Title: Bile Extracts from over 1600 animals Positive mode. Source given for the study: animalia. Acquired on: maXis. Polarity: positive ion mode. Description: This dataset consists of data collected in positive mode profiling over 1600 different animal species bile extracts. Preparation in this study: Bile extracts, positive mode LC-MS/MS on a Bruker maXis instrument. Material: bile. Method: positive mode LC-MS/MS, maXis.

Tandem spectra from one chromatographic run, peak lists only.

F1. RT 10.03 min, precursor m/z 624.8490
149.095 45,
158.962 190,
165.010 33,
200.951 215,
216.921 255,
218.918 112,
226.951 473,
269.935 52,
284.098 36,
287.937 37,
289.945 42,
311.259 36,
331.953 41,
338.358 39,
340.346 33,
340.366 45,
341.357 97,
351.949 50,
352.047 42,
352.903 56,
393.968 37,
413.937 41,
414.967 38,
415.975 76,
455.985 41,
475.992 50,
477.971 61,
540.001 237,
541.017 73,
558.038 43,
560.243 80,
581.023 41,
621.847 40,
622.028 999,
622.567 41,
623.028 220

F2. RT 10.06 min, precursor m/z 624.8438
135.003 46,
158.963 174,
168.004 26,
200.952 34,
216.925 219,
218.033 29,
218.908 68,
226.950 418,
227.951 34,
250.981 31,
287.947 27,
309.954 31,
311.284 62,
311.946 50,
340.345 61,
358.954 28,
393.964 91,
393.996 45,
415.948 70,
455.918 33,
455.969 38,
457.977 29,
476.009 49,
477.986 100,
478.966 26,
478.998 50,
540.004 151,
541.012 26,
553.462 29,
557.072 26,
557.215 27,
558.001 32,
560.264 36,
621.887 34,
622.024 999,
623.037 162

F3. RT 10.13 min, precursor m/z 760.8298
95.065 49,
158.966 84,
184.083 80,
189.118 53,
200.953 340,
216.925 383,
217.896 64,
217.922 52,
218.915 76,
226.951 999,
228.954 50,
270.969 46,
284.911 46,
288.183 45,
294.942 53,
336.905 73,
352.897 167,
362.921 82,
420.872 47,
421.894 80,
473.247 47,
477.307 49,
503.314 63,
531.364 54,
560.257 51,
673.599 49,
691.514 65,
757.513 53,
757.596 127

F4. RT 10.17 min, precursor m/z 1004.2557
158.966 98,
176.046 29,
200.952 45,
226.897 38,
226.950 265,
227.962 33,
269.989 29,
270.977 30,
294.946 130,
336.929 40,
362.925 144,
371.073 38,
391.092 34,
394.897 48,
404.924 35,
430.084 49,
430.767 35,
430.914 158,
472.902 30,
489.031 34,
498.900 59,
526.917 33,
530.823 37,
530.899 37,
544.226 30,
869.694 36,
871.622 29,
937.711 38,
1004.246 999

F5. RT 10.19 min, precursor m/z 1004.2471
158.965 91,
189.042 44,
226.949 675,
270.976 38,
294.938 172,
297.073 54,
323.042 39,
324.884 62,
336.907 86,
356.065 59,
357.060 38,
360.042 37,
362.929 267,
396.867 40,
404.920 87,
420.887 44,
430.901 48,
458.961 37,
462.824 42,
462.873 41,
472.904 36,
528.838 43,
528.884 39,
530.874 42,
582.917 37,
598.845 63,
702.834 45,
1004.246 999

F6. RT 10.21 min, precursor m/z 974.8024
134.999 56,
158.949 97,
158.968 111,
162.058 34,
200.953 62,
216.923 36,
226.949 999,
227.943 38,
228.969 57,
294.939 168,
298.017 55,
362.926 522,
365.205 45,
396.903 35,
428.835 37,
430.912 334,
431.919 67,
498.905 138,
566.873 87,
634.843 68,
701.592 36,
717.529 39

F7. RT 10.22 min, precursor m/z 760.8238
135.004 58,
158.966 253,
200.947 165,
216.923 366,
218.920 164,
226.950 999,
227.957 84,
238.901 43,
243.929 58,
284.908 61,
294.931 68,
336.929 47,
339.273 43,
352.887 96,
353.899 52,
354.885 133,
362.931 46,
420.884 90,
430.923 52,
446.891 69,
693.528 45,
757.524 55,
758.587 101

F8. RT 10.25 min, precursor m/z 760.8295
158.929 79,
158.962 285,
184.077 56,
200.954 111,
216.924 452,
218.909 52,
218.925 81,
225.021 47,
226.950 999,
265.046 53,
270.970 95,
286.908 52,
286.951 99,
288.002 72,
336.926 79,
352.896 102,
354.899 50,
362.926 55,
368.949 53,
374.882 53,
472.887 58,
690.149 51,
691.134 58,
757.476 64,
758.429 45

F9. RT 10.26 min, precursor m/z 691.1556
158.962 114,
200.955 75,
216.890 37,
216.923 407,
217.049 27,
218.922 57,
225.218 27,
226.950 343,
228.021 33,
239.090 43,
336.906 37,
352.892 52,
355.077 36,
360.025 40,
361.017 55,
362.028 29,
362.939 27,
410.857 33,
418.971 32,
687.335 27,
687.481 32,
688.420 28,
689.028 107,
689.153 999,
689.512 35,
691.154 371

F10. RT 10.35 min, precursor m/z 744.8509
111.087 48,
134.980 54,
134.999 103,
158.959 37,
184.073 41,
200.951 999,
201.965 40,
226.953 146,
269.952 36,
270.978 244,
287.144 36,
336.921 336,
337.912 36,
404.910 68,
617.519 68

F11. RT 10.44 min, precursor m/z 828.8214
158.960 165,
159.119 54,
175.025 50,
200.947 164,
216.919 381,
218.920 137,
226.910 91,
226.951 999,
270.966 65,
284.912 84,
285.910 55,
286.036 81,
294.944 124,
336.920 79,
352.890 76,
354.894 64,
362.927 140,
404.913 77,
420.847 105,
420.889 143,
430.906 115,
560.106 49,
825.643 52

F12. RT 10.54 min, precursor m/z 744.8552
135.001 99,
146.975 41,
158.965 122,
189.086 34,
200.951 999,
216.874 32,
226.951 242,
268.945 42,
268.972 44,
270.932 33,
270.972 203,
336.920 146,
337.931 46,
365.160 31,
367.263 31,
404.901 83,
405.910 34,
425.052 30,
430.911 34,
472.854 44,
472.955 31,
473.204 32,
540.896 35,
556.730 30

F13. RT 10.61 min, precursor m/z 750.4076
136.007 51,
158.965 129,
175.043 53,
181.086 34,
200.948 81,
216.924 77,
226.945 308,
270.970 88,
271.969 34,
298.925 34,
301.210 42,
336.928 46,
341.028 35,
341.871 33,
411.104 42,
430.909 46,
544.273 48,
559.905 33,
616.461 60,
616.551 37,
653.309 73,
693.333 42,
694.349 43,
695.302 38,
709.200 35,
709.272 96,
709.381 999,
710.266 52,
710.375 598,
711.372 664,
712.380 268

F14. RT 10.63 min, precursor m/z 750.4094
120.998 40,
135.004 38,
156.946 40,
158.958 66,
172.033 39,
216.921 114,
226.945 226,
243.943 63,
244.970 37,
270.912 40,
270.973 158,
336.904 44,
409.092 40,
544.263 71,
545.262 35,
616.570 51,
695.286 35,
709.205 40,
709.379 999,
710.149 57,
710.215 50,
710.382 402,
711.370 573,
712.358 94,
712.399 91,
713.397 39

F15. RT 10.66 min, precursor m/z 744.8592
134.997 110,
153.105 53,
159.974 44,
163.058 41,
197.968 61,
200.952 999,
201.955 79,
226.950 414,
227.958 66,
250.182 40,
266.917 51,
270.978 255,
286.997 46,
336.926 333,
338.946 46,
339.041 44,
340.947 40,
394.894 40,
472.967 40,
549.457 41,
549.493 52,
571.461 48

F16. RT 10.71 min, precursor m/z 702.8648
158.960 225,
226.950 999,
227.953 28,
228.949 22,
294.935 67,
362.924 131,
430.914 43

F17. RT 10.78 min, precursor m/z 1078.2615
158.965 53,
226.756 35,
226.948 505,
227.956 50,
270.978 90,
271.970 35,
294.907 48,
294.941 66,
300.043 46,
352.891 56,
357.064 50,
359.023 84,
362.036 42,
362.861 47,
362.896 85,
362.922 140,
404.927 69,
430.085 36,
430.849 54,
430.910 173,
431.073 37,
436.218 35,
466.923 40,
472.890 76,
499.905 52,
540.883 37,
566.870 78,
566.901 125,
583.881 63,
600.900 45,
770.862 56,
1078.263 999

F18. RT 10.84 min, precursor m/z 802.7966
134.995 65,
158.964 152,
200.953 113,
226.950 999,
256.961 46,
268.954 49,
294.944 112,
326.900 41,
327.210 44,
336.920 40,
362.921 130,
363.926 55,
396.924 40,
430.918 80,
463.184 42,
517.363 43,
657.591 40,
692.719 40,
743.559 44,
799.485 46,
799.538 44,
799.563 55,
799.609 79

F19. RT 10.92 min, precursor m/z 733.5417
134.997 73,
158.964 208,
184.070 43,
226.950 999,
227.955 58,
244.967 42,
256.967 56,
294.936 89,
322.978 46,
324.135 53,
347.191 54,
362.933 114,
365.189 996,
366.196 245,
379.162 49,
500.338 44,
731.417 80,
731.529 73,
731.588 100,
733.539 430

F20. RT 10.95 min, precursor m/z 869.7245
158.960 145,
200.951 148,
226.885 75,
226.950 999,
227.944 58,
256.959 47,
270.980 46,
294.941 120,
319.932 47,
321.240 69,
322.238 60,
327.017 55,
328.894 45,
334.207 45,
336.892 56,
336.932 46,
362.919 227,
392.881 58,
430.903 176,
460.871 50,
464.942 51,
528.867 51,
529.046 50,
549.492 59,
587.472 73,
615.502 65,
645.549 47,
733.536 47,
799.579 49,
869.736 413

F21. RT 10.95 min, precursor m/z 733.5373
135.001 98,
158.963 259,
159.007 52,
181.041 50,
184.077 58,
191.051 54,
200.950 80,
216.926 52,
221.234 52,
226.861 45,
226.950 976,
280.264 45,
286.057 48,
294.941 60,
308.966 45,
324.892 63,
333.171 44,
350.102 46,
362.920 81,
365.053 52,
365.188 999,
366.198 226,
379.202 97,
430.914 50,
431.874 44,
731.541 58,
731.603 58,
733.542 599

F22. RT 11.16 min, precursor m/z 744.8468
135.003 224,
153.004 52,
158.969 73,
200.951 999,
225.031 52,
226.951 353,
243.942 99,
265.961 81,
269.988 154,
270.913 58,
270.977 312,
294.918 72,
336.900 115,
336.928 240,
362.923 112,
363.910 50,
381.208 60,
404.919 178,
406.954 64,
517.395 52,
673.580 51

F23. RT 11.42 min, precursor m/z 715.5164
95.076 37,
158.960 110,
162.051 34,
226.953 186,
304.979 47,
305.016 34,
349.077 42,
349.133 108,
349.196 999,
349.250 43,
350.199 191,
529.908 33,
715.522 328

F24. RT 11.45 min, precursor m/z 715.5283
158.963 64,
169.009 23,
176.061 25,
200.954 41,
226.943 101,
256.955 24,
306.889 37,
336.952 32,
349.038 24,
349.198 999,
350.203 200,
351.172 29,
351.203 32,
374.233 36,
489.423 23,
715.532 262

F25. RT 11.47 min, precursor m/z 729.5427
159.113 57,
184.978 43,
226.950 162,
329.247 41,
349.119 76,
349.195 999,
350.194 336,
351.204 64,
361.242 39,
362.240 39,
363.214 40,
593.477 40,
685.432 177,
686.274 37,
686.437 148,
687.462 57,
729.541 302

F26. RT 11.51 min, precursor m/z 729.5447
158.959 61,
187.006 43,
200.943 65,
211.137 32,
226.955 65,
252.964 36,
320.959 49,
349.101 38,
349.192 999,
350.200 270,
351.196 78,
362.925 44,
369.374 33,
458.825 35,
685.379 94,
685.438 198,
686.443 171,
729.534 371

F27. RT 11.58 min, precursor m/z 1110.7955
218.914 63,
226.923 307,
226.950 884,
294.937 177,
311.927 55,
341.020 79,
355.055 79,
362.929 736,
429.095 67,
430.847 172,
430.910 999,
498.902 414,
544.970 60,
566.789 60,
566.883 435,
634.805 118,
634.860 269,
634.898 169,
680.251 56,
702.868 154,
770.843 140,
837.612 68,
838.844 87,
906.838 132

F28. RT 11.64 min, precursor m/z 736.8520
158.964 388,
226.887 52,
226.951 999,
227.934 40,
227.957 76,
294.927 57,
296.984 38,
298.030 52,
330.992 50,
362.925 135,
430.916 56,
599.420 43,
670.584 51

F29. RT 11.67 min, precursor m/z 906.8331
158.961 63,
226.951 999,
227.950 28,
294.939 125,
362.803 22,
362.922 419,
363.933 38,
430.909 315,
432.923 33,
433.991 21,
498.900 82,
566.886 55,
567.896 23

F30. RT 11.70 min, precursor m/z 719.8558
107.965 107,
158.935 78,
158.966 363,
174.966 96,
175.954 67,
176.070 109,
177.014 64,
200.949 96,
226.897 64,
226.924 179,
226.954 999,
243.940 138,
244.970 78,
246.038 60,
310.890 64,
311.915 62,
312.975 63,
314.978 52,
716.507 71

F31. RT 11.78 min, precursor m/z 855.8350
134.997 114,
158.964 183,
184.073 68,
216.934 54,
221.116 73,
226.951 999,
230.960 53,
243.939 192,
244.976 55,
249.926 57,
270.980 79,
294.942 87,
312.037 111,
337.230 54,
362.880 69,
362.912 111,
379.102 54,
379.911 105,
430.910 56,
447.913 106,
448.933 57,
472.909 53,
531.335 52,
545.281 53,
707.039 64,
729.563 63,
787.643 66

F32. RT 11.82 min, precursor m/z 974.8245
134.012 21,
158.967 77,
162.049 21,
226.951 999,
285.084 20,
294.886 22,
294.940 274,
295.950 33,
296.932 26,
303.027 20,
310.951 21,
362.864 79,
362.926 468,
363.932 44,
364.926 22,
393.138 21,
430.915 432,
431.916 48,
496.917 27,
498.915 76,
499.891 21,
566.890 139,
634.866 51,
702.868 56

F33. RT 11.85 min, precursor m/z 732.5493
106.968 61,
158.964 191,
226.893 45,
226.953 999,
243.943 63,
255.963 89,
256.961 89,
294.943 58,
325.205 48,
349.205 54,
361.181 56,
361.236 199,
362.923 204,
382.060 51,
391.118 43,
404.914 71,
460.883 59,
460.967 60,
528.796 63,
729.490 111,
729.547 138,
730.554 254,
730.580 294

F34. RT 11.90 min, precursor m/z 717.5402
158.964 42,
200.954 23,
226.950 197,
243.917 20,
243.939 32,
312.038 23,
349.095 26,
349.196 999,
350.201 192,
351.194 32,
717.541 387

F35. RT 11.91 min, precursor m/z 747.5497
135.000 109,
158.953 84,
185.070 54,
200.955 350,
208.050 63,
226.948 322,
243.946 55,
270.974 383,
272.013 109,
336.923 97,
347.180 58,
362.914 55,
363.200 64,
379.208 999,
380.196 217,
380.212 248,
381.209 66,
404.912 58,
456.925 55,
566.543 58,
747.546 372

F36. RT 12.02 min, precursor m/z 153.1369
96.073 43,
111.086 77,
112.104 41,
125.105 128,
136.095 40,
153.139 999

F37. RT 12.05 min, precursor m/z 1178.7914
158.962 128,
226.951 762,
227.952 71,
269.989 49,
270.954 83,
294.948 91,
336.925 80,
362.809 52,
362.847 60,
362.934 483,
430.766 73,
430.864 148,
430.907 999,
431.933 57,
437.186 49,
494.940 51,
498.898 458,
499.908 54,
566.882 222,
604.915 51,
634.758 71,
634.853 307,
635.877 60,
702.843 214,
702.885 214,
717.567 62,
770.859 136,
838.845 59,
839.812 59,
906.819 85,
950.315 55,
974.807 59,
983.789 51,
1100.817 49

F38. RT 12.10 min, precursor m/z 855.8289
107.967 72,
158.957 155,
176.062 92,
194.156 47,
200.950 181,
216.912 72,
226.951 999,
243.941 408,
244.974 54,
265.008 42,
276.885 45,
294.937 60,
308.950 45,
310.938 43,
311.888 45,
311.927 126,
312.035 62,
336.941 46,
349.193 63,
350.185 69,
362.925 238,
378.922 61,
379.927 105,
430.910 56,
447.903 137,
498.883 41,
596.846 43,
717.536 132,
718.545 75

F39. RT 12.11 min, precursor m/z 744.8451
135.000 152,
158.965 111,
200.917 115,
200.951 999,
201.954 51,
218.914 69,
226.948 562,
242.936 42,
243.943 100,
268.947 67,
270.971 260,
282.996 46,
294.929 90,
300.969 47,
336.893 168,
336.926 603,
338.953 46,
339.055 46,
362.931 101,
379.214 45,
404.878 81,
404.910 142,
430.918 55,
447.902 95,
472.884 138,
474.911 55,
488.857 49

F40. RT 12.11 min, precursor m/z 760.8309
158.943 100,
158.962 228,
200.950 425,
216.924 214,
218.917 216,
226.950 999,
227.951 55,
244.983 70,
264.923 46,
268.917 49,
270.972 83,
285.920 68,
294.936 107,
336.919 102,
352.886 162,
353.911 47,
362.876 50,
362.906 78,
420.881 58,
487.249 50,
690.627 52,
696.213 47,
717.546 56
